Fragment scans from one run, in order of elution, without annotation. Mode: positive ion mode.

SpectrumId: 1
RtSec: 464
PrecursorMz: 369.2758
data:
  367.229: 100
  273.183: 94
  367.341: 59
  267.162: 53
  285.155: 42
  194.955: 40
  329.208: 38
  285.132: 38
  321.147: 38
  187.006: 37
  215.777: 36
  304.195: 35
  153.056: 34
  244.168: 34
  327.200: 34
  367.170: 34
  293.201: 34
  343.192: 34
  219.050: 33
  287.141: 33
  215.048: 32
  311.221: 32
  328.161: 32
  126.967: 31
  162.962: 31
  177.002: 31
  129.163: 30
  221.063: 30

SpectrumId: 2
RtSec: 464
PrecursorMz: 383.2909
data:
  273.180: 100
  274.178: 73
  285.172: 56
  265.132: 42
  299.159: 42
  303.183: 39
  267.162: 37
  191.180: 34
  380.257: 34
  205.013: 33
  315.176: 31
  381.200: 31
  229.222: 30
  275.199: 30
  291.050: 30
  154.836: 28
  277.295: 28
  381.352: 27
  224.139: 26
  248.191: 26
  316.283: 26
  170.058: 25
  219.093: 25
  287.201: 25
  257.163: 24
  213.124: 24
  275.704: 24
  293.145: 24

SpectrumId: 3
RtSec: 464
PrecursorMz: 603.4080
data:
  273.182: 100
  372.254: 72
  487.745: 55
  373.210: 47
  403.144: 45
  601.412: 43
  291.115: 41
  323.190: 41
  253.825: 40
  285.249: 40
  190.061: 39
  285.128: 39
  523.379: 39
  410.192: 38
  311.245: 37
  418.310: 37
  274.190: 36
  331.227: 36
  601.286: 36
  347.226: 34
  423.336: 34
  483.350: 34
  181.096: 33
  283.115: 33
  288.922: 33
  324.240: 33
  445.842: 33
  243.056: 32

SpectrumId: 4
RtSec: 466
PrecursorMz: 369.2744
data:
  367.218: 100
  354.872: 55
  139.038: 53
  303.185: 53
  308.189: 44
  342.677: 42
  109.052: 41
  165.132: 41
  328.855: 41
  309.203: 40
  367.333: 40
  349.210: 39
  268.234: 38
  303.934: 38
  214.138: 37
  163.148: 36
  202.993: 36
  331.220: 36
  367.409: 36
  355.731: 35
  153.017: 34
  156.977: 34
  305.243: 34
  326.190: 34
  161.093: 33
  169.055: 32
  285.180: 32
  303.147: 32

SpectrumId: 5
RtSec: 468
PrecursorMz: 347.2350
data:
  303.185: 100
  181.158: 68
  127.147: 67
  221.052: 67
  136.124: 65
  212.145: 65
  307.240: 65
  285.178: 64
  149.894: 62
  193.197: 61
  302.246: 59
  175.149: 58
  235.140: 58
  303.236: 58
  267.232: 57
  282.865: 57
  311.239: 56
  334.670: 56
  345.233: 56
  147.114: 54
  180.112: 54
  199.031: 54
  208.968: 54
  278.892: 54
  107.957: 53
  237.228: 53
  341.281: 53
  109.102: 52

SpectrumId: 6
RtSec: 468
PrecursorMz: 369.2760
data:
  135.080: 100
  367.275: 69
  239.141: 67
  367.236: 66
  271.208: 58
  157.943: 55
  223.140: 54
  271.234: 53
  275.030: 53
  91.054: 52
  194.133: 50
  269.198: 49
  307.259: 49
  214.753: 46
  141.077: 45
  185.144: 45
  255.102: 45
  287.135: 45
  350.273: 45
  167.086: 44
  267.175: 44
  116.975: 43
  159.038: 43
  285.179: 43
  301.216: 42
  366.258: 42
  137.062: 41
  173.134: 41

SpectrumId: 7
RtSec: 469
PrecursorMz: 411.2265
data:
  366.215: 100
  283.168: 90
  365.208: 77
  324.208: 57
  241.117: 54
  287.159: 48
  353.214: 47
  303.192: 47
  369.232: 46
  277.156: 45
  295.167: 45
  230.127: 44
  393.239: 44
  339.195: 42
  203.101: 41
  65.925: 41
  84.032: 38
  207.142: 37
  370.164: 37
  371.698: 37
  409.240: 34
  115.092: 33
  259.129: 33
  226.949: 31
  214.167: 31
  227.129: 30
  134.073: 30
  150.067: 30

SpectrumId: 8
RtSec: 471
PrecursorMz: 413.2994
data:
  365.210: 100
  411.360: 89
  371.233: 68
  393.242: 66
  393.800: 65
  411.337: 62
  199.022: 55
  344.254: 53
  278.247: 52
  149.095: 50
  229.119: 50
  397.120: 49
  389.192: 48
  137.096: 47
  239.298: 47
  251.046: 47
  371.156: 47
  123.046: 45
  285.061: 45
  310.186: 45
  387.259: 45
  324.236: 42
  367.328: 42
  219.176: 41
  234.080: 41
  285.159: 41
  298.915: 41
  301.129: 41

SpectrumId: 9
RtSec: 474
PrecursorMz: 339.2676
data:
  235.128: 100
  326.205: 41
  337.237: 41
  273.181: 38
  298.181: 32
  266.707: 30
  194.127: 30
  180.976: 28
  310.229: 28
  326.253: 28
  317.245: 27
  169.084: 26
  270.914: 26
  308.227: 26
  207.114: 26
  276.164: 25
  299.736: 25
  271.140: 24
  245.184: 24
  321.085: 24
  183.135: 23
  197.028: 23
  215.188: 23
  324.191: 22
  171.030: 22
  251.078: 22
  274.185: 22
  318.888: 22

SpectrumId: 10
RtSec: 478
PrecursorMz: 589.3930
data:
  411.362: 100
  587.441: 24
  278.102: 21
  547.398: 20
  361.225: 20
  135.116: 19
  261.117: 19
  429.423: 19
  435.283: 19
  313.674: 18
  430.377: 18
  548.407: 18
  455.881: 18
  191.029: 18
  427.249: 18
  412.371: 17
  529.275: 17
  532.421: 17
  295.222: 17
  403.681: 17
  429.366: 17
  263.125: 16
  283.153: 16
  389.865: 16
  470.798: 16
  555.833: 16
  585.638: 16
  119.090: 15

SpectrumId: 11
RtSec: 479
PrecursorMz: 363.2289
data:
  234.162: 100
  275.164: 82
  276.164: 31
  345.241: 21
  235.163: 20
  135.079: 18
  360.363: 17
  264.165: 17
  223.132: 17
  303.230: 16
  346.248: 13
  297.212: 12
  361.165: 11
  303.190: 11
  233.150: 10
  178.120: 9
  126.092: 9
  137.839: 9
  236.169: 9
  246.166: 9
  360.242: 9
  121.024: 8
  137.139: 8
  329.159: 8
  251.164: 8
  121.098: 8
  185.136: 8
  66.929: 8

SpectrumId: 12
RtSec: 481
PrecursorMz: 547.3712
data:
  545.402: 100
  293.178: 54
  311.190: 52
  329.200: 40
  312.194: 18
  450.457: 15
  294.181: 15
  181.155: 13
  544.301: 13
  521.258: 13
  142.944: 12
  315.944: 11
  318.234: 11
  469.205: 11
  314.181: 10
  373.281: 10
  353.104: 10
  367.073: 10
  412.219: 10
  481.206: 9
  277.896: 9
  311.278: 9
  461.238: 9
  447.227: 9
  311.355: 8
  433.205: 8
  463.219: 8
  544.419: 8

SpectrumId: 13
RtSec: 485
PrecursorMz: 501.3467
data:
  311.184: 100
  149.137: 88
  359.773: 86
  412.659: 82
  431.223: 80
  435.156: 80
  454.181: 78
  386.457: 77
  473.023: 77
  193.197: 74
  374.234: 71
  390.450: 71
  105.071: 69
  185.079: 69
  247.132: 69
  390.191: 69
  447.281: 69
  243.212: 68
  499.120: 68
  312.191: 66
  351.206: 65
  388.074: 65
  435.100: 65
  299.198: 63
  415.246: 63
  436.279: 63
  483.574: 60
  226.951: 58

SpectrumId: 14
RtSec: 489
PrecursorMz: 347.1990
data:
  345.238: 100
  247.130: 34
  192.113: 11
  221.120: 10
  248.133: 9
  300.198: 9
  207.105: 8
  276.135: 8
  324.252: 7
  233.116: 7
  193.118: 7
  301.224: 6
  283.207: 5
  304.169: 5
  137.060: 5
  187.028: 5
  277.140: 5
  198.133: 5
  89.868: 5
  284.211: 5
  150.065: 5
  164.095: 4
  191.108: 4
  164.156: 4
  223.069: 4
  234.120: 4
  255.220: 4
  148.084: 4

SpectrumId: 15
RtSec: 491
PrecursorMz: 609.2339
data:
  551.264: 100
  559.233: 81
  550.255: 73
  591.268: 62
  549.250: 54
  489.222: 51
  531.240: 50
  503.245: 50
  592.262: 48
  477.226: 48
  532.240: 47
  560.235: 46
  521.241: 44
  476.222: 41
  460.224: 38
  474.238: 34
  479.009: 33
  541.218: 33
  547.279: 32
  485.241: 31
  187.100: 30
  374.991: 30
  521.325: 30
  515.244: 29
  485.824: 28
  488.209: 28
  327.198: 27
  457.231: 27

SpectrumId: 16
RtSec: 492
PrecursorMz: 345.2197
data:
  247.132: 100
  343.195: 89
  235.136: 41
  192.109: 36
  221.114: 33
  281.174: 33
  343.159: 33
  276.130: 32
  299.204: 32
  324.263: 31
  306.236: 28
  137.067: 27
  160.074: 26
  312.114: 26
  213.123: 26
  294.207: 26
  149.098: 25
  158.998: 25
  229.195: 25
  235.090: 25
  343.248: 25
  182.113: 24
  283.208: 24
  331.233: 24
  114.956: 24
  134.954: 24
  167.926: 23
  173.124: 23

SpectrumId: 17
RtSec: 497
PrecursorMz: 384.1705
data:
  272.069: 100
  179.070: 66
  219.101: 65
  337.874: 35
  319.193: 33
  264.210: 33
  271.037: 31
  333.705: 31
  347.798: 31
  184.076: 30
  360.303: 28
  290.094: 28
  137.131: 27
  357.722: 27
  318.676: 26
  275.793: 26
  105.067: 25
  218.135: 25
  382.342: 25
  111.054: 25
  159.113: 25
  188.026: 25
  213.120: 25
  356.707: 24
  373.188: 24
  178.093: 24
  309.359: 24
  349.723: 24

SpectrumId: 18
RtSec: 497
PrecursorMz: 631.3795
data:
  347.215: 100
  362.931: 71
  628.399: 70
  299.192: 56
  451.369: 53
  554.368: 49
  629.362: 48
  209.132: 47
  555.906: 47
  395.694: 46
  214.036: 46
  424.902: 44
  369.165: 43
  348.284: 42
  418.098: 42
  628.903: 42
  500.954: 41
  303.156: 40
  322.873: 40
  374.061: 40
  434.905: 40
  268.119: 39
  464.242: 39
  119.094: 38
  242.919: 38
  351.258: 38
  493.123: 38
  175.149: 37

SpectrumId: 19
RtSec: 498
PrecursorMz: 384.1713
data:
  272.070: 100
  259.126: 46
  175.154: 45
  307.261: 43
  319.157: 35
  381.412: 35
  373.238: 34
  193.092: 33
  324.210: 31
  381.293: 30
  310.169: 30
  193.003: 29
  344.092: 29
  361.235: 29
  168.073: 28
  382.296: 28
  117.028: 27
  198.952: 27
  273.064: 27
  357.707: 27
  365.724: 27
  295.194: 26
  342.993: 26
  327.686: 26
  160.119: 25
  317.144: 25
  204.245: 25
  364.310: 25

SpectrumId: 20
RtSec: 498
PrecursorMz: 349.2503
data:
  347.217: 100
  192.128: 62
  300.059: 60
  347.289: 58
  320.895: 57
  149.093: 56
  191.139: 53
  288.029: 53
  215.100: 50
  263.027: 49
  307.263: 49
  336.270: 49
  114.947: 48
  337.201: 47
  341.259: 47
  254.140: 46
  262.946: 46
  251.160: 45
  131.086: 44
  163.076: 44
  193.111: 44
  263.153: 44
  333.095: 44
  173.132: 43
  193.158: 43
  248.136: 43
  265.206: 43
  269.101: 43

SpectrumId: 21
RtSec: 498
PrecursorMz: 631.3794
data:
  203.055: 100
  316.268: 87
  192.169: 77
  613.398: 66
  348.217: 64
  347.223: 57
  584.510: 46
  374.180: 45
  156.167: 43
  430.926: 43
  620.402: 43
  154.127: 42
  178.960: 42
  511.395: 41
  307.116: 40
  569.888: 40
  201.032: 39
  339.240: 39
  485.296: 39
  133.101: 37
  305.910: 37
  518.242: 36
  628.894: 36
  202.168: 35
  226.951: 35
  317.282: 35
  419.279: 35
  423.348: 35

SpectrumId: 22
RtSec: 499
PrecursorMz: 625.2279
data:
  521.259: 100
  565.239: 95
  538.249: 88
  523.226: 77
  566.269: 77
  465.231: 55
  623.258: 53
  568.241: 41
  492.208: 40
  451.215: 39
  623.370: 39
  449.254: 38
  537.250: 38
  400.325: 35
  585.430: 35
  607.244: 34
  325.213: 33
  493.263: 33
  315.131: 32
  539.253: 32
  452.202: 31
  181.018: 31
  511.235: 31
  536.267: 30
  347.218: 29
  242.192: 28
  515.293: 28
  274.212: 27

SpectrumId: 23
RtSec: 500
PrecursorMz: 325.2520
data:
  131.091: 100
  281.170: 78
  323.220: 60
  145.101: 58
  241.112: 54
  320.271: 54
  235.023: 53
  191.104: 52
  289.223: 50
  112.051: 49
  159.963: 47
  236.220: 47
  323.127: 47
  132.091: 46
  219.855: 46
  248.816: 45
  299.181: 45
  323.184: 45
  287.284: 42
  315.184: 42
  210.132: 41
  149.135: 39
  173.095: 39
  109.065: 38
  186.234: 38
  278.849: 38
  323.258: 37

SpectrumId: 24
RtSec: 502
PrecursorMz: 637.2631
data:
  561.250: 100
  562.250: 52
  563.257: 18
  362.927: 11
  517.262: 11
  547.264: 10
  307.256: 9
  534.223: 9
  534.270: 8
  226.951: 8
  546.262: 8
  533.253: 7
  635.383: 6
  564.271: 6
  562.359: 6
  227.148: 6
  172.131: 6
  356.260: 6
  505.260: 6
  350.767: 6
  152.105: 5
  311.844: 5
  558.609: 5
  620.369: 5
  114.074: 5
  560.794: 5
  171.116: 5
  184.165: 5

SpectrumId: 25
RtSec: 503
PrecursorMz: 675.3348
data:
  349.270: 100
  350.278: 22
  226.953: 12
  353.306: 11
  558.845: 10
  351.284: 9
  363.081: 9
  244.901: 9
  673.441: 9
  233.081: 9
  247.133: 9
  174.116: 9
  508.777: 9
  129.986: 8
  153.039: 8
  203.047: 8
  222.923: 8
  297.223: 8
  319.208: 8
  469.318: 8
  621.678: 8
  173.093: 7
  556.429: 7
  225.101: 7
  347.225: 7
  657.916: 7
  671.483: 7
  512.442: 7

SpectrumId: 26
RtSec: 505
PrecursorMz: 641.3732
data:
  338.246: 100
  511.352: 100
  638.301: 84
  196.094: 75
  512.362: 49
  607.409: 45
  339.246: 44
  349.275: 42
  226.945: 37
  639.283: 35
  606.899: 33
  584.900: 31
  638.418: 30
  354.249: 29
  614.848: 27
  313.208: 26
  168.099: 25
  168.138: 25
  233.074: 25
  364.880: 25
  472.738: 25
  554.889: 25
  421.263: 24
  625.577: 24
  433.342: 24
  603.344: 24
  483.006: 23
  307.263: 23

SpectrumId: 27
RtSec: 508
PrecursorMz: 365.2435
data:
  263.161: 100
  222.158: 54
  347.253: 39
  149.093: 37
  223.165: 26
  251.165: 22
  319.201: 21
  221.153: 20
  110.035: 19
  264.166: 19
  158.962: 18
  179.104: 17
  237.148: 16
  142.021: 15
  277.173: 13
  252.161: 12
  69.947: 12
  167.066: 11
  334.212: 11
  123.080: 11
  235.170: 11
  348.269: 11
  125.022: 11
  233.116: 10
  326.215: 10
  326.287: 10
  226.914: 10
  253.167: 10

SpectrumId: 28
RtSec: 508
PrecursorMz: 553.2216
data:
  179.037: 100
  260.153: 95
  178.117: 91
  220.935: 91
  335.214: 88
  354.268: 88
  223.027: 86
  439.296: 86
  551.462: 84
  506.226: 83
  255.736: 79
  471.355: 78
  211.065: 76
  415.089: 76
  206.115: 74
  443.268: 72
  550.501: 71
  261.017: 69
  190.128: 67
  550.440: 67
  227.236: 64
  439.146: 60
  451.257: 60
  509.320: 60
  546.297: 60
  549.983: 60
  418.870: 53
  420.256: 50

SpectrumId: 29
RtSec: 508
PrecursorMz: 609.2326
data:
  531.238: 100
  591.258: 72
  559.238: 58
  550.253: 53
  560.234: 52
  532.247: 45
  549.246: 44
  592.261: 40
  226.953: 36
  606.401: 34
  477.232: 30
  485.225: 30
  488.222: 29
  109.104: 24
  108.090: 24
  268.192: 23
  607.394: 23
  550.338: 22
  485.301: 22
  606.900: 22
  363.912: 21
  411.367: 21
  497.256: 21
  312.269: 21
  492.267: 21
  179.173: 20
  184.136: 20
  286.105: 20

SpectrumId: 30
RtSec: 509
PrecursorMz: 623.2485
data:
  551.262: 100
  605.282: 78
  476.219: 74
  560.238: 71
  493.222: 69
  550.258: 68
  552.260: 67
  477.234: 63
  531.238: 60
  499.210: 58
  538.257: 53
  561.239: 53
  209.158: 52
  517.224: 52
  549.250: 52
  515.237: 50
  532.239: 50
  504.246: 48
  478.242: 47
  606.284: 47
  475.204: 44
  541.228: 44
  464.221: 42
  533.246: 42
  493.730: 42
  315.740: 41
  460.220: 40
  374.247: 39

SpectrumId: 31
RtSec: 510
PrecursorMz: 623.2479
data:
  531.242: 100
  559.236: 92
  550.257: 80
  552.271: 65
  551.255: 63
  532.237: 58
  486.195: 56
  560.235: 56
  476.222: 54
  533.250: 44
  578.247: 43
  605.272: 41
  503.238: 41
  487.209: 38
  504.243: 37
  485.230: 37
  514.231: 35
  487.246: 34
  606.279: 33
  521.256: 32
  500.228: 30
  505.241: 30
  534.254: 28
  577.247: 28
  477.227: 27
  493.261: 27
  495.267: 25
  621.465: 25

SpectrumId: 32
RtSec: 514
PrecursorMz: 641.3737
data:
  338.244: 100
  511.350: 93
  339.250: 86
  196.093: 85
  133.103: 62
  168.097: 57
  302.157: 57
  137.005: 53
  639.388: 46
  365.261: 45
  639.284: 44
  512.359: 41
  638.286: 39
  226.944: 38
  343.215: 36
  570.788: 36
  315.910: 34
  319.233: 34
  402.219: 34
  235.133: 32
  135.084: 31
  197.174: 31
  304.903: 31
  487.281: 31
  313.255: 29
  591.520: 29
  617.320: 29
  620.295: 29

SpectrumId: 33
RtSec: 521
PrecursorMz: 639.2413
data:
  538.247: 100
  539.264: 97
  492.214: 91
  466.225: 90
  521.254: 89
  566.250: 87
  226.949: 68
  565.237: 63
  537.243: 58
  503.254: 55
  509.214: 54
  493.261: 52
  494.264: 52
  465.222: 50
  523.232: 50
  637.305: 50
  547.232: 47
  129.073: 45
  422.280: 42
  504.255: 42
  305.159: 41
  505.245: 40
  337.020: 40
  608.139: 40
  301.046: 39
  522.270: 38
  348.035: 37
  159.968: 36

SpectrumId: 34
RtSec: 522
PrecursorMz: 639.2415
data:
  565.240: 100
  538.252: 98
  451.210: 73
  493.254: 72
  465.232: 65
  539.257: 64
  521.250: 59
  466.231: 58
  522.260: 57
  537.241: 55
  637.300: 51
  566.242: 49
  637.379: 46
  467.238: 43
  492.222: 39
  547.223: 33
  504.256: 33
  622.272: 32
  523.237: 30
  452.210: 28
  621.272: 28
  453.219: 26
  317.665: 24
  437.194: 23
  503.236: 23
  551.249: 23
  494.248: 23
  524.238: 23

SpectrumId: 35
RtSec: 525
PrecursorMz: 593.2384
data:
  533.257: 100
  460.224: 60
  193.126: 52
  534.259: 52
  505.226: 50
  591.249: 46
  578.594: 46
  193.076: 42
  277.217: 42
  405.724: 42
  429.705: 42
  453.234: 42
  435.230: 41
  525.839: 41
  365.737: 40
  425.281: 39
  453.725: 39
  360.900: 38
  420.284: 38
  591.563: 38
  285.281: 38
  527.300: 38
  297.230: 37
  572.497: 37
  143.085: 36
  396.345: 36
  296.068: 35
  291.085: 34

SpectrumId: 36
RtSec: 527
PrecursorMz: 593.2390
data:
  533.259: 100
  534.258: 44
  460.223: 18
  565.282: 16
  462.238: 14
  535.265: 12
  518.237: 12
  564.223: 12
  447.217: 11
  461.231: 11
  413.364: 11
  575.261: 11
  565.234: 11
  505.229: 10
  460.309: 10
  525.325: 9
  412.908: 9
  290.160: 9
  528.298: 9
  169.074: 9
  426.778: 9
  491.244: 9
  272.079: 8
  319.063: 8
  459.788: 8
  537.192: 8
  297.237: 8
  342.682: 8

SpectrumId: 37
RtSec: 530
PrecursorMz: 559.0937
data:
  424.895: 100
  418.084: 53
  374.275: 51
  398.818: 50
  555.825: 49
  313.266: 48
  220.947: 47
  405.676: 47
  490.287: 45
  412.071: 44
  444.951: 44
  189.049: 43
  118.975: 42
  365.273: 42
  528.810: 42
  525.839: 40
  425.113: 39
  258.113: 38
  519.129: 38
  147.122: 37
  227.080: 37
  407.092: 37
  441.030: 37
  288.921: 36
  366.271: 36
  322.217: 35
  444.862: 35
  520.359: 35

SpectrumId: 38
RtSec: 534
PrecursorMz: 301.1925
data:
  258.253: 100
  257.246: 27
  240.238: 17
  70.966: 16
  277.907: 16
  138.138: 15
  297.106: 14
  276.261: 14
  160.147: 13
  109.098: 13
  239.240: 13
  97.066: 13
  104.076: 12
  150.136: 12
  235.133: 12
  241.196: 12
  259.257: 12
  298.301: 12
  275.255: 11
  95.087: 11
  299.319: 11
  187.089: 10
  202.180: 10
  260.773: 10
  222.229: 10
  272.173: 10

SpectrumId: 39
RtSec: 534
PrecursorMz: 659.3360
data:
  539.428: 100
  540.435: 47
  301.209: 24
  413.343: 23
  481.386: 19
  422.349: 18
  413.842: 17
  314.218: 15
  541.444: 13
  295.193: 12
  305.084: 11
  657.467: 11
  145.099: 11
  404.842: 11
  167.089: 11
  417.126: 11
  482.316: 10
  656.437: 10
  272.186: 10
  275.259: 10
  405.334: 9
  409.255: 9
  540.482: 9
  657.403: 9
  175.139: 9
  237.151: 9
  141.092: 9
  207.171: 9

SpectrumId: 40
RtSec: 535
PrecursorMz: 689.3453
data:
  687.358: 100
  301.206: 74
  347.252: 74
  550.226: 66
  671.388: 63
  570.451: 61
  293.201: 55
  134.068: 52
  686.359: 52
  642.428: 50
  302.205: 47
  510.741: 47
  314.203: 45
  343.208: 45
  573.368: 45
  686.496: 45
  317.248: 44
  467.388: 44
  161.065: 43
  274.223: 43
  531.380: 43
  313.216: 42
  687.447: 42
  219.195: 41
  355.213: 41
  392.117: 40
  479.819: 40
  320.233: 39

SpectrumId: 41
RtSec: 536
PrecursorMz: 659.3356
data:
  539.427: 100
  540.425: 23
  422.847: 20
  481.386: 18
  482.390: 18
  301.221: 18
  657.433: 15
  257.253: 14
  541.440: 12
  367.341: 12
  407.262: 11
  278.215: 10
  413.445: 10
  413.785: 10
  573.483: 10
  404.345: 10
  657.473: 9
  404.425: 9
  303.743: 9
  417.882: 9
  357.260: 9
  541.966: 9
  413.344: 9
  476.377: 9
  284.152: 8
  422.354: 8
  242.211: 8
  296.729: 8

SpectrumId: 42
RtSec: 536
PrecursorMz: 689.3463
data:
  687.497: 100
  687.383: 93
  685.436: 77
  687.327: 57
  301.214: 56
  363.043: 54
  199.112: 53
  123.040: 44
  234.179: 44
  381.295: 44
  618.408: 44
  191.026: 43
  100.113: 43
  354.235: 43
  619.447: 42
  284.172: 41
  634.282: 40
  673.419: 40
  117.052: 39
  391.246: 39
  405.122: 39
  590.378: 39
  280.244: 38
  385.233: 38
  502.284: 38
  641.122: 38
  365.269: 37
  504.392: 37

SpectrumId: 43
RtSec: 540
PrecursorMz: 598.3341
data:
  468.308: 100
  338.243: 39
  316.255: 34
  301.213: 31
  425.750: 28
  144.077: 25
  429.784: 25
  398.231: 24
  109.100: 23
  392.323: 23
  562.357: 23
  95.088: 22
  254.078: 22
  322.217: 22
  266.809: 22
  466.723: 22
  277.175: 21
  293.136: 21
  133.102: 21
  289.220: 21
  271.278: 20
  444.724: 20
  485.768: 20
  192.174: 19
  529.268: 19
  534.796: 19
  579.326: 19
  307.223: 19

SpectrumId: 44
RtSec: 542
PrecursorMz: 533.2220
data:
  515.240: 100
  530.419: 52
  487.247: 43
  362.931: 36
  531.377: 36
  500.228: 34
  477.257: 32
  531.528: 30
  330.928: 28
  489.314: 27
  530.533: 27
  368.293: 26
  513.093: 26
  530.365: 26
  504.572: 25
  517.240: 25
  262.145: 25
  482.943: 25
  516.246: 25
  313.309: 24
  481.714: 24
  515.414: 24
  325.146: 23
  472.247: 23
  134.073: 22
  239.204: 22
  471.258: 22
  386.197: 21

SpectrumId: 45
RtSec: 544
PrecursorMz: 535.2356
data:
  507.279: 100
  533.257: 83
  515.245: 64
  435.259: 57
  447.217: 54
  448.223: 37
  508.278: 31
  520.248: 27
  434.245: 26
  506.231: 25
  436.257: 24
  517.262: 24
  433.200: 20
  461.235: 19
  419.214: 19
  434.211: 19
  509.285: 18
  500.224: 17
  488.231: 16
  450.232: 15
  463.279: 14
  480.245: 14
  339.074: 14
  361.291: 14
  487.256: 14
  495.184: 13
  533.375: 13
  265.258: 13

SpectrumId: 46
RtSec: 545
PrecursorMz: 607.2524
data:
  327.227: 100
  535.271: 51
  533.256: 44
  534.257: 29
  536.267: 28
  328.233: 18
  447.219: 13
  461.233: 12
  460.223: 12
  340.225: 11
  462.237: 11
  579.307: 9
  339.219: 8
  421.232: 7
  604.464: 7
  519.232: 6
  322.212: 6
  301.210: 6
  517.258: 6
  321.212: 6
  357.228: 6
  446.209: 5
  507.274: 5
  431.179: 5
  507.231: 5
  432.197: 5
  434.199: 5
  448.223: 5

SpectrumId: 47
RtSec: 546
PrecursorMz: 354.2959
data:
  331.303: 100
  313.293: 38
  295.281: 34
  332.307: 31
  349.310: 18
  314.295: 15
  129.070: 14
  333.302: 13
  97.049: 12
  315.301: 11
  183.001: 9
  117.074: 9
  332.127: 8
  334.314: 8
  313.178: 8
  112.087: 8
  296.286: 8
  317.320: 8
  149.126: 7
  283.265: 7
  113.080: 7
  170.201: 7
  121.070: 7
  162.105: 7
  241.231: 7
  115.061: 7
  200.889: 7
  293.171: 7

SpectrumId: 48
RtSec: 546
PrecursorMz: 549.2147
data:
  477.263: 100
  503.245: 75
  504.249: 68
  505.255: 54
  448.226: 35
  478.267: 32
  449.237: 29
  248.139: 23
  462.243: 21
  506.262: 20
  222.170: 19
  547.403: 19
  531.246: 18
  174.129: 17
  378.329: 17
  277.098: 17
  477.356: 16
  289.164: 16
  319.326: 16
  465.185: 16
  300.713: 16
  162.922: 15
  271.173: 15
  381.207: 15
  509.313: 15
  212.099: 15
  293.161: 15
  259.166: 14

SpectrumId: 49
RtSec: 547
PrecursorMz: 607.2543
data:
  533.255: 100
  327.228: 71
  534.256: 66
  535.270: 64
  536.273: 34
  460.222: 26
  461.233: 16
  328.230: 16
  506.232: 14
  605.448: 9
  491.253: 8
  339.218: 8
  537.276: 8
  434.245: 7
  447.212: 7
  517.260: 7
  578.246: 7
  519.231: 6
  321.209: 6
  445.204: 6
  604.416: 5
  462.240: 5
  579.256: 5
  448.219: 5
  467.884: 4
  521.242: 4
  561.253: 4
  534.936: 4

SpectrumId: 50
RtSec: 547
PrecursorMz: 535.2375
data:
  447.218: 100
  507.275: 97
  508.278: 63
  435.254: 62
  506.231: 37
  436.259: 34
  461.232: 30
  533.255: 28
  448.218: 28
  434.240: 23
  533.371: 21
  478.233: 21
  419.190: 20
  433.204: 19
  462.240: 18
  419.230: 16
  420.233: 16
  496.295: 15
  533.401: 15
  461.285: 14
  284.298: 14
  505.241: 13
  406.208: 12
  437.257: 12
  421.233: 11
  509.278: 11
  446.809: 10
  449.266: 10

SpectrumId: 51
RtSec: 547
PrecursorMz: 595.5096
data:
  593.268: 100
  577.536: 94
  460.227: 54
  555.237: 52
  279.701: 51
  147.115: 49
  336.129: 49
  578.539: 48
  590.112: 46
  302.264: 46
  212.206: 45
  222.977: 45
  339.232: 44
  539.495: 44
  533.258: 43
  579.557: 43
  587.837: 43
  419.192: 42
  113.073: 41
  117.037: 41
  444.228: 41
  373.697: 40
  321.183: 39
  427.093: 39
  252.275: 38
  494.447: 38
  117.070: 37
  167.074: 37

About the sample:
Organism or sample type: Cyanobacteria
MS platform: maXis
Preparation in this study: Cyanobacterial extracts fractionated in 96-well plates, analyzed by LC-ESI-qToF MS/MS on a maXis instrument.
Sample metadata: method: LC-ESI-qToF MS/MS, maXis
Title: Cyanobacteria
